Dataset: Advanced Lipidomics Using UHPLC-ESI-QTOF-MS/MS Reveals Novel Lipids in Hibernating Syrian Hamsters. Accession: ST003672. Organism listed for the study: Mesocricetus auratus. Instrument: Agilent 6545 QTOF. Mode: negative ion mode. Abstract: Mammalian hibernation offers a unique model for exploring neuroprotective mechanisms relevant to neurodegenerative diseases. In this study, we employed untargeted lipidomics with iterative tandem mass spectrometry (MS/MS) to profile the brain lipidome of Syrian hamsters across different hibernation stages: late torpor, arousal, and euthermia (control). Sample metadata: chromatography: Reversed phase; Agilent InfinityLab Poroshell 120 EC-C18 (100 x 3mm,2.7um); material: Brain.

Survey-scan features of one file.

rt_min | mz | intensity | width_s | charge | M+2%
3.40 | 507.309 | 6.7e2 | 2 | - | -
3.40 | 541.373 | 6.2e2 | 7 | - | -
3.41 | 441.279 | 8.3e2 | 4 | - | -
3.41 | 680.413 | 7.6e2 | 5 | 1 | -
3.41 | 396.280 | 6.1e2 | 4 | - | -
3.41 | 590.347 | 6.0e2 | 3 | - | -
3.41 | 599.525 | 1.4e3 | 4 | 1 | -
3.41 | 374.275 | 7.1e2 | 3 | - | -
3.42 | 401.301 | 1.4e3 | 5 | - | -
3.42 | 547.323 | 8.5e2 | 5 | - | -
3.43 | 564.331 | 1.5e3 | 4 | 1 | -
3.43 | 402.304 | 6.8e2 | 5 | - | -
3.43 | 620.357 | 6.1e2 | 6 | - | -
3.43 | 596.356 | 3.7e3 | 4 | - | -
3.44 | 546.320 | 2.6e3 | 5 | - | -
3.44 | 646.333 | 7.5e2 | 4 | - | -
3.44 | 338.268 | 1.2e3 | 5 | - | -
3.44 | 566.345 | 9.0e2 | 4 | 1 | -
3.44 | 552.330 | 6.6e2 | 3 | - | -
3.45 | 664.380 | 1.9e3 | 4 | 1 | -
3.45 | 666.396 | 8.7e2 | 4 | 1 | -
3.45 | 634.372 | 6.9e2 | 5 | - | -
3.45 | 597.361 | 1.2e3 | 4 | - | -
3.45 | 480.320 | 1.1e3 | 5 | - | -
3.45 | 652.382 | 7.4e2 | 4 | 1 | -
3.45 | 833.481 | 6.4e2 | 6 | 1 | -
3.45 | 413.291 | 2.4e3 | 5 | - | -
3.45 | 395.315 | 1.4e3 | 7 | 1 | -
3.45 | 519.274 | 6.2e2 | 4 | - | -
3.45 | 842.484 | 6.0e2 | 9 | 1 | -
3.46 | 468.281 | 1.0e3 | 5 | - | -
3.46 | 447.310 | 1.1e3 | 4 | 1 | -
3.46 | 746.383 | 9.6e2 | 4 | - | -
3.46 | 660.349 | 7.2e2 | 5 | 1 | -
3.47 | 588.328 | 2.6e3 | 4 | 1 | -
3.47 | 610.372 | 2.2e3 | 5 | 1 | 17
3.47 | 560.336 | 1.5e3 | 4 | - | -
3.47 | 509.308 | 7.5e2 | 4 | - | -
3.47 | 684.389 | 6.3e2 | 4 | - | -
3.47 | 353.270 | 6.2e2 | 17 | - | -
3.47 | 553.336 | 5.8e2 | 5 | 1 | -
3.48 | 670.330 | 1.6e3 | 4 | 1 | -
3.48 | 578.346 | 1.5e3 | 5 | - | -
3.48 | 752.333 | 7.7e2 | 4 | - | -
3.48 | 414.295 | 6.9e2 | 14 | - | -
3.48 | 534.328 | 3.7e3 | 3 | 1 | -
3.48 | 516.337 | 1.6e3 | 3 | - | -
3.48 | 585.327 | 7.2e2 | 3 | - | -
3.48 | 834.337 | 5.7e2 | 4 | - | -
3.49 | 561.338 | 7.0e2 | 5 | - | -
3.49 | 579.349 | 6.3e2 | 5 | - | -
3.49 | 521.276 | 6.1e2 | 1 | - | -
3.49 | 358.251 | 5.9e2 | 13 | - | -
3.49 | 127.054 | 5.9e2 | 8 | - | -
3.50 | 433.329 | 5.7e2 | 9 | - | -
3.50 | 431.316 | 1.7e3 | 12 | - | -
3.50 | 403.318 | 1.2e3 | 7 | - | -
3.50 | 327.290 | 7.0e2 | 6 | - | -
3.50 | 592.361 | 6.4e2 | 4 | - | -
3.51 | 282.957 | 5.9e2 | 5 | - | -
3.51 | 611.525 | 9.2e2 | 4 | 1 | -
3.52 | 613.541 | 2.1e3 | 7 | 1 | -
3.52 | 325.275 | 1.9e3 | 4 | - | -
3.52 | 698.404 | 9.2e2 | 5 | - | -
3.52 | 421.277 | 6.8e2 | 6 | - | -
3.52 | 355.283 | 6.5e2 | 9 | - | -
3.52 | 868.497 | 5.7e2 | 49 | - | -
3.54 | 585.509 | 3.5e3 | 6 | 1 | 11
3.54 | 644.316 | 3.0e3 | 4 | 1 | -
3.54 | 707.545 | 2.2e3 | 4 | - | -
3.54 | 396.279 | 2.0e3 | 4 | - | -
3.54 | 374.275 | 1.9e3 | 4 | - | -
3.54 | 422.274 | 1.8e3 | 5 | - | -
3.54 | 667.532 | 1.4e3 | 4 | - | -
3.54 | 726.318 | 1.4e3 | 4 | 1 | -
3.54 | 265.147 | 1.3e3 | 7 | - | -
3.54 | 355.266 | 1.2e3 | 5 | - | -
3.54 | 1024.041 | 1.0e3 | 8 | - | -
3.54 | 351.252 | 9.5e2 | 5 | - | -
3.54 | 394.282 | 9.4e2 | 5 | - | -
3.54 | 808.321 | 9.4e2 | 5 | - | -
3.54 | 615.366 | 8.3e2 | 5 | 1 | -
3.54 | 687.539 | 7.1e2 | 4 | - | -
3.54 | 666.297 | 6.9e2 | 5 | - | -
3.54 | 440.285 | 6.5e2 | 5 | - | -
3.54 | 659.546 | 5.9e2 | 4 | - | -
3.54 | 790.522 | 5.7e2 | 21 | - | -
3.55 | 413.234 | 1.8e3 | 5 | - | -
3.55 | 391.232 | 1.8e3 | 5 | 1 | -
3.55 | 409.242 | 1.7e3 | 5 | 1 | 28
3.55 | 319.231 | 1.5e3 | 6 | 1 | -
3.55 | 441.279 | 1.3e3 | 5 | - | -
3.55 | 297.152 | 1.2e3 | 7 | - | -
3.55 | 530.333 | 1.2e3 | 5 | - | -
3.55 | 326.187 | 1.2e3 | 6 | - | -
3.55 | 312.172 | 9.7e2 | 7 | - | -
3.55 | 608.392 | 9.4e2 | 5 | - | -
3.55 | 886.509 | 6.7e2 | 38 | - | -
3.55 | 449.257 | 6.6e2 | 6 | - | -
3.57 | 527.358 | 2.2e3 | 5 | 1 | -
3.57 | 531.269 | 7.4e2 | 6 | - | -
3.57 | 503.314 | 6.7e2 | 5 | - | -
3.58 | 435.287 | 2.1e3 | 4 | - | -
3.58 | 476.346 | 1.7e3 | 8 | - | -
3.58 | 530.271 | 7.0e2 | 6 | - | -
3.58 | 553.352 | 6.9e2 | 3 | - | -
3.58 | 432.319 | 6.6e2 | 10 | - | -
3.58 | 329.269 | 6.3e2 | 4 | - | -
3.59 | 487.325 | 8.5e2 | 8 | - | -
3.60 | 800.476 | 5.9e2 | 11 | - | -
3.60 | 373.307 | 3.7e3 | 4 | 1 | -
3.60 | 451.337 | 1.1e3 | 10 | 1 | -
3.60 | 485.347 | 7.2e2 | 4 | - | -
3.61 | 509.348 | 1.4e3 | 11 | 1 | -
3.61 | 799.475 | 6.7e2 | 10 | - | -
3.61 | 534.320 | 6.6e2 | 4 | - | -
3.61 | 398.328 | 6.4e2 | 3 | - | -
3.62 | 372.312 | 7.5e2 | 4 | - | -
3.62 | 511.359 | 2.9e3 | 6 | 1 | -
3.62 | 433.330 | 1.3e3 | 4 | - | -
3.62 | 467.335 | 1.1e3 | 2 | - | -
3.63 | 469.294 | 6.7e2 | 3 | - | -
3.63 | 410.327 | 6.7e2 | 3 | - | -
3.64 | 588.328 | 1.1e3 | 4 | - | -
3.64 | 397.331 | 6.1e2 | 18 | - | -
3.64 | 477.358 | 2.1e3 | 4 | 1 | -
3.64 | 870.513 | 7.1e2 | 32 | 1 | -
3.64 | 158.938 | 6.2e2 | 7 | - | -
3.64 | 735.479 | 5.6e2 | 11 | - | -
3.65 | 670.330 | 6.2e2 | 3 | - | -
3.65 | 801.489 | 6.2e2 | 8 | - | -
3.65 | 527.394 | 5.8e2 | 6 | - | -
3.65 | 817.485 | 6.1e2 | 29 | - | -
3.66 | 592.362 | 1.5e3 | 4 | 1 | -
3.66 | 157.087 | 6.7e2 | 2 | - | -
3.67 | 604.398 | 1.4e3 | 3 | 1 | -
3.67 | 751.475 | 7.8e2 | 3 | 1 | -
3.67 | 815.473 | 6.9e2 | 4 | - | -
3.67 | 513.344 | 6.8e2 | 8 | - | -
3.68 | 611.524 | 6.8e2 | 4 | - | -
3.68 | 468.282 | 1.3e3 | 6 | - | -
3.68 | 375.290 | 1.5e3 | 3 | 1 | -
3.68 | 391.261 | 7.8e2 | 4 | - | -
3.68 | 127.076 | 6.1e2 | 10 | - | -
3.69 | 417.325 | 1.9e3 | 7 | - | -
3.69 | 639.556 | 5.6e2 | 4 | - | -
3.69 | 606.377 | 9.8e2 | 5 | - | -
3.69 | 495.366 | 8.9e2 | 4 | - | -
3.69 | 607.382 | 6.5e2 | 4 | - | -
3.70 | 532.340 | 8.5e2 | 3 | - | -
3.70 | 469.291 | 7.0e2 | 2 | - | -
3.70 | 497.347 | 6.7e2 | 7 | - | -
3.70 | 451.335 | 9.2e2 | 11 | - | -
3.70 | 297.276 | 1.1e3 | 7 | - | -
3.71 | 630.377 | 2.7e3 | 3 | 1 | -
3.71 | 473.326 | 8.6e2 | 7 | 1 | -
3.71 | 185.081 | 5.9e2 | 22 | - | -
3.71 | 644.394 | 5.9e2 | 5 | - | -
3.72 | 157.123 | 3.4e3 | 3 | - | -
3.72 | 523.363 | 7.7e2 | 6 | - | -
3.72 | 580.362 | 7.9e2 | 4 | - | -
3.73 | 512.362 | 9.0e2 | 5 | - | -
3.73 | 158.126 | 6.3e2 | 3 | - | -
3.73 | 223.020 | 5.8e2 | 21 | - | -
3.73 | 499.363 | 1.0e3 | 4 | 1 | -
3.73 | 511.017 | 7.3e2 | 18 | - | -
3.73 | 514.336 | 7.2e2 | 5 | - | -
3.73 | 395.306 | 7.0e2 | 2 | - | -
3.73 | 643.404 | 6.4e2 | 3 | - | -
3.73 | 157.087 | 6.2e2 | 6 | - | -
3.74 | 417.286 | 7.9e2 | 5 | - | -
3.75 | 445.328 | 7.3e2 | 4 | - | -
3.75 | 519.289 | 6.3e2 | 11 | - | -
3.75 | 116.973 | 6.0e2 | 3 | - | -
3.76 | 862.508 | 1.1e3 | 23 | 1 | -
3.76 | 399.322 | 1.6e3 | 4 | 1 | -
3.76 | 441.322 | 9.0e2 | 5 | - | -
3.76 | 434.334 | 5.7e2 | 6 | - | -
3.77 | 433.331 | 1.2e3 | 6 | - | -
3.77 | 213.185 | 5.9e2 | 20 | - | -
3.77 | 417.330 | 2.2e3 | 4 | 1 | -
3.77 | 199.169 | 6.1e2 | 10 | - | -
3.78 | 341.269 | 6.9e2 | 13 | - | -
3.78 | 110.007 | 8.2e2 | 5 | - | -
3.79 | 491.337 | 3.6e3 | 8 | 1 | -
3.79 | 146.967 | 6.2e2 | 10 | - | -
3.79 | 587.379 | 8.3e2 | 4 | - | -
3.79 | 333.280 | 5.7e2 | 3 | - | -
3.81 | 158.975 | 6.2e2 | 2 | - | -
3.81 | 363.291 | 6.0e2 | 4 | - | -
3.82 | 630.421 | 7.1e2 | 3 | - | -
3.82 | 282.278 | 6.7e2 | 3 | - | -
3.82 | 631.420 | 6.4e2 | 2 | - | -
3.82 | 402.322 | 1.2e3 | 4 | - | -
3.84 | 416.335 | 6.3e2 | 2 | - | -
3.84 | 509.348 | 2.8e3 | 3 | 1 | -
3.84 | 485.303 | 8.0e2 | 3 | - | -
3.85 | 449.326 | 9.8e2 | 4 | - | -
3.85 | 512.324 | 8.0e2 | 2 | - | -
3.85 | 112.986 | 3.0e3 | 22 | - | -
3.85 | 643.405 | 7.4e2 | 3 | - | -
3.85 | 477.357 | 2.2e3 | 5 | - | -
3.85 | 171.102 | 1.1e3 | 8 | - | -
3.85 | 172.998 | 5.8e2 | 14 | - | -
3.86 | 644.393 | 2.2e3 | 3 | 1 | 22
3.86 | 512.354 | 7.4e2 | 11 | - | -
3.87 | 529.389 | 9.6e2 | 4 | - | -
3.87 | 414.310 | 6.0e2 | 8 | - | -
3.87 | 513.379 | 1.2e3 | 3 | - | -
3.87 | 515.352 | 9.6e2 | 4 | 1 | -
3.87 | 478.361 | 8.2e2 | 3 | - | -
3.88 | 415.320 | 3.3e3 | 4 | 1 | -
3.88 | 333.279 | 1.5e3 | 4 | 1 | -
3.88 | 719.483 | 6.0e2 | 3 | - | -
3.88 | 455.337 | 5.8e2 | 4 | - | -
3.88 | 546.318 | 1.1e3 | 3 | 1 | -
3.88 | 715.973 | 9.6e2 | 17 | - | -
3.88 | 848.524 | 5.7e2 | 20 | - | -
3.89 | 413.306 | 1.9e3 | 8 | - | -
3.90 | 632.393 | 5.9e2 | 6 | 1 | -
3.90 | 587.380 | 2.2e3 | 4 | - | -
3.90 | 867.578 | 8.5e2 | 11 | - | -
3.90 | 613.376 | 7.3e2 | 3 | 1 | -
3.91 | 469.299 | 8.5e2 | 28 | - | -
3.91 | 394.330 | 6.5e2 | 20 | - | -
3.92 | 931.518 | 8.1e2 | 5 | 1 | -
3.92 | 367.321 | 6.6e2 | 5 | - | -
3.92 | 641.389 | 5.7e2 | 4 | - | -
3.92 | 898.504 | 5.9e2 | 22 | - | -
3.93 | 882.569 | 1.6e3 | 4 | 1 | 27
3.93 | 829.505 | 7.0e2 | 24 | - | -
3.93 | 321.278 | 7.5e2 | 3 | - | -
3.93 | 469.027 | 6.8e2 | 22 | - | -
3.94 | 363.291 | 1.8e3 | 3 | 1 | -
3.94 | 65.002 | 8.6e2 | 5 | - | -
3.94 | 851.584 | 6.2e2 | 9 | - | -
3.94 | 379.260 | 1.4e3 | 1 | - | -
3.96 | 395.264 | 6.7e2 | 5 | - | -
3.98 | 703.573 | 3.1e3 | 7 | 1 | 23
3.98 | 753.523 | 2.1e3 | 4 | 1 | -
3.98 | 844.499 | 1.5e3 | 6 | - | -
3.98 | 866.575 | 1.5e3 | 11 | - | -
3.98 | 835.526 | 1.4e3 | 3 | 1 | -
3.98 | 405.259 | 9.0e2 | 5 | - | -
3.98 | 487.262 | 8.4e2 | 5 | - | -
3.98 | 341.223 | 8.1e2 | 3 | - | -
3.98 | 569.266 | 7.2e2 | 5 | - | -
3.98 | 737.483 | 7.0e2 | 7 | 1 | -
3.98 | 671.520 | 3.5e3 | 3 | 1 | -
3.98 | 719.618 | 3.1e3 | 4 | 1 | -
3.98 | 689.557 | 2.6e3 | 6 | 1 | -
3.98 | 479.373 | 2.6e3 | 4 | 1 | -
3.98 | 391.261 | 2.3e3 | 5 | - | -
3.98 | 1204.265 | 2.2e3 | 5 | 1 | -
3.98 | 611.276 | 1.9e3 | 5 | 1 | -
3.98 | 368.242 | 1.7e3 | 5 | - | -
3.98 | 509.431 | 1.6e3 | 5 | 1 | -
3.98 | 349.273 | 1.5e3 | 6 | - | -
3.98 | 421.299 | 1.5e3 | 7 | 1 | 43
3.98 | 473.265 | 7.4e2 | 5 | - | -
3.99 | 590.355 | 1.7e3 | 5 | 1 | -
3.99 | 846.513 | 1.5e3 | 20 | - | -
3.99 | 613.375 | 1.3e3 | 4 | - | -
3.99 | 735.612 | 9.4e2 | 4 | - | -
3.99 | 393.268 | 8.8e2 | 5 | - | -
3.99 | 699.592 | 8.2e2 | 4 | - | -
3.99 | 693.277 | 8.0e2 | 5 | - | -
3.99 | 512.361 | 7.1e2 | 5 | - | -
3.99 | 541.369 | 6.6e2 | 5 | - | -
3.99 | 622.516 | 6.6e2 | 5 | - | -
3.99 | 536.337 | 6.3e2 | 5 | - | -
4.00 | 587.380 | 3.6e3 | 5 | 1 | -
4.00 | 475.342 | 3.0e3 | 5 | 1 | -
4.00 | 610.577 | 2.3e3 | 4 | - | -
4.00 | 614.380 | 1.1e3 | 4 | - | -
4.00 | 471.328 | 1.0e3 | 3 | - | -
4.00 | 811.629 | 8.4e2 | 3 | 1 | -
4.02 | 451.340 | 1.2e3 | 4 | 1 | -
4.03 | 589.403 | 1.1e3 | 4 | - | -
4.03 | 359.294 | 9.2e2 | 3 | - | -
4.03 | 527.395 | 8.6e2 | 4 | - | -
4.03 | 949.526 | 7.6e2 | 5 | 1 | -
4.03 | 407.281 | 1.4e3 | 22 | - | -
4.03 | 847.516 | 6.7e2 | 24 | - | -
4.03 | 592.378 | 5.9e2 | 4 | - | -
4.05 | 373.295 | 3.1e3 | 3 | 1 | -
4.05 | 123.968 | 5.9e2 | 11 | - | -
4.06 | 435.346 | 8.0e2 | 9 | - | -
4.06 | 933.533 | 6.8e2 | 14 | 1 | -
4.07 | 445.327 | 5.8e2 | 4 | - | -
4.07 | 185.154 | 5.7e2 | 9 | - | -
4.08 | 410.279 | 7.9e2 | 11 | - | -
4.08 | 408.278 | 6.2e2 | 1 | - | -
4.09 | 417.278 | 6.4e2 | 4 | - | -
4.09 | 405.273 | 5.6e2 | 2 | - | -
4.09 | 717.569 | 1.8e3 | 4 | 1 | -
4.09 | 715.573 | 1.3e3 | 4 | 1 | -
4.09 | 545.369 | 1.1e3 | 4 | - | -
4.09 | 517.298 | 9.1e2 | 6 | 1 | -
4.09 | 637.291 | 7.9e2 | 3 | - | -
4.09 | 619.566 | 6.0e2 | 3 | - | -
4.09 | 407.267 | 2.3e3 | 2 | - | -
4.09 | 473.285 | 1.7e3 | 4 | 1 | -
4.09 | 491.357 | 1.7e3 | 3 | 1 | -
4.09 | 729.588 | 1.2e3 | 4 | - | -
4.09 | 375.289 | 7.2e2 | 4 | - | -
4.09 | 394.258 | 7.0e2 | 3 | - | -
4.09 | 447.314 | 6.3e2 | 4 | - | -
4.10 | 369.301 | 1.6e3 | 6 | 1 | -
4.10 | 340.285 | 6.0e2 | 4 | - | -
4.11 | 555.288 | 8.8e2 | 4 | - | -
4.11 | 730.591 | 7.2e2 | 4 | - | -
4.12 | 412.343 | 2.7e3 | 4 | 1 | -
4.12 | 509.347 | 2.1e3 | 4 | 1 | -
4.13 | 468.282 | 1.9e3 | 25 | - | -
4.13 | 512.360 | 6.1e2 | 7 | - | -
4.13 | 628.399 | 7.0e2 | 3 | - | -
4.13 | 508.341 | 2.0e3 | 4 | - | -
4.13 | 355.291 | 5.7e2 | 2 | - | -
4.14 | 519.282 | 6.7e2 | 12 | 1 | -
4.14 | 850.580 | 1.1e3 | 5 | 1 | -
4.14 | 845.501 | 8.7e2 | 4 | - | -
4.14 | 180.975 | 7.1e2 | 7 | - | -
4.14 | 786.494 | 6.4e2 | 15 | - | -
4.14 | 146.968 | 5.9e2 | 7 | - | -
4.15 | 359.295 | 1.0e3 | 3 | - | -
4.15 | 102.965 | 7.7e2 | 12 | - | -
4.16 | 265.253 | 6.8e2 | 3 | - | -
4.16 | 844.498 | 1.3e3 | 4 | - | -
4.17 | 668.591 | 9.4e2 | 4 | - | -
4.17 | 461.332 | 6.8e2 | 27 | - | -
4.18 | 495.367 | 3.4e3 | 7 | 1 | -
4.18 | 402.307 | 9.5e2 | 4 | - | -
4.18 | 424.311 | 9.2e2 | 4 | - | -
4.19 | 378.310 | 3.4e3 | 4 | 1 | -
4.19 | 403.264 | 7.5e2 | 25 | - | -
4.19 | 534.356 | 3.8e3 | 4 | 1 | 12
4.19 | 425.305 | 1.8e3 | 4 | 1 | 15
4.19 | 667.588 | 1.7e3 | 3 | - | -
4.19 | 437.273 | 1.1e3 | 4 | 1 | -
4.19 | 294.180 | 5.9e2 | 4 | - | -
4.20 | 423.310 | 2.3e3 | 4 | - | -
4.20 | 395.313 | 1.3e3 | 22 | - | -
4.20 | 78.919 | 6.8e2 | 7 | - | -
4.20 | 403.304 | 3.1e3 | 4 | 1 | 50
4.20 | 616.359 | 8.1e2 | 4 | - | -
4.20 | 451.331 | 7.5e2 | 13 | - | -
4.20 | 550.351 | 7.2e2 | 4 | - | -
4.20 | 419.263 | 9.0e2 | 4 | - | -
4.20 | 763.607 | 7.3e2 | 3 | 1 | -
4.21 | 411.287 | 6.8e2 | 9 | - | -
4.21 | 385.311 | 6.0e2 | 3 | - | -
4.21 | 422.312 | 5.8e2 | 5 | - | -
4.22 | 827.493 | 6.0e2 | 14 | - | -
4.22 | 559.383 | 7.8e2 | 2 | - | -
4.22 | 684.424 | 5.8e2 | 3 | - | -
4.22 | 355.285 | 6.5e2 | 9 | - | -
4.22 | 655.423 | 5.9e2 | 2 | - | -
4.23 | 182.970 | 7.0e2 | 2 | - | -
4.24 | 355.321 | 1.9e3 | 6 | 1 | -
4.24 | 383.316 | 1.2e3 | 26 | 1 | -
4.24 | 503.357 | 1.0e3 | 3 | - | -
4.24 | 455.278 | 6.7e2 | 9 | - | -
4.24 | 411.284 | 6.6e2 | 1 | - | -
4.25 | 131.034 | 8.9e2 | 3 | - | -
4.25 | 435.346 | 6.6e2 | 8 | - | -
4.25 | 468.282 | 2.1e3 | 4 | - | -
4.25 | 521.274 | 1.1e3 | 5 | - | -
4.25 | 416.323 | 7.4e2 | 4 | - | -
4.25 | 519.354 | 5.7e2 | 4 | - | -
4.26 | 558.364 | 6.9e2 | 3 | - | -
4.26 | 213.058 | 5.6e2 | 4 | - | -
4.26 | 143.991 | 5.6e2 | 15 | - | -
4.27 | 496.328 | 6.6e2 | 3 | - | -
4.27 | 519.280 | 6.4e2 | 4 | - | -
4.27 | 471.280 | 6.3e2 | 4 | - | -
4.27 | 501.342 | 1.1e3 | 4 | 1 | -
4.27 | 340.285 | 1.1e3 | 2 | - | -
4.27 | 547.385 | 8.1e2 | 4 | 1 | -
4.27 | 471.305 | 7.0e2 | 5 | - | -
4.27 | 382.333 | 6.1e2 | 15 | - | -
4.27 | 941.003 | 2.3e3 | 60 | - | -
4.27 | 381.337 | 1.2e3 | 3 | - | -
4.29 | 469.305 | 2.8e3 | 19 | 1 | -
4.29 | 410.280 | 1.1e3 | 5 | - | -
4.29 | 515.358 | 3.3e3 | 8 | 1 | 11
4.29 | 116.972 | 6.4e2 | 26 | - | -
4.29 | 676.493 | 6.2e2 | 9 | - | -
4.29 | 590.478 | 5.7e2 | 2 | - | -
4.30 | 508.345 | 9.3e2 | 4 | - | -
4.30 | 309.173 | 9.1e2 | 12 | - | -
4.30 | 559.299 | 8.5e2 | 7 | - | -
4.30 | 786.527 | 7.9e2 | 7 | - | -
4.30 | 96.960 | 7.5e2 | 13 | - | -
4.30 | 675.459 | 1.3e3 | 4 | - | -
4.30 | 420.266 | 1.1e3 | 8 | - | -
4.30 | 439.271 | 1.0e3 | 6 | - | -
4.30 | 676.462 | 9.2e2 | 4 | - | -
4.30 | 80.917 | 7.6e2 | 8 | - | -
4.30 | 737.487 | 7.5e2 | 11 | - | -
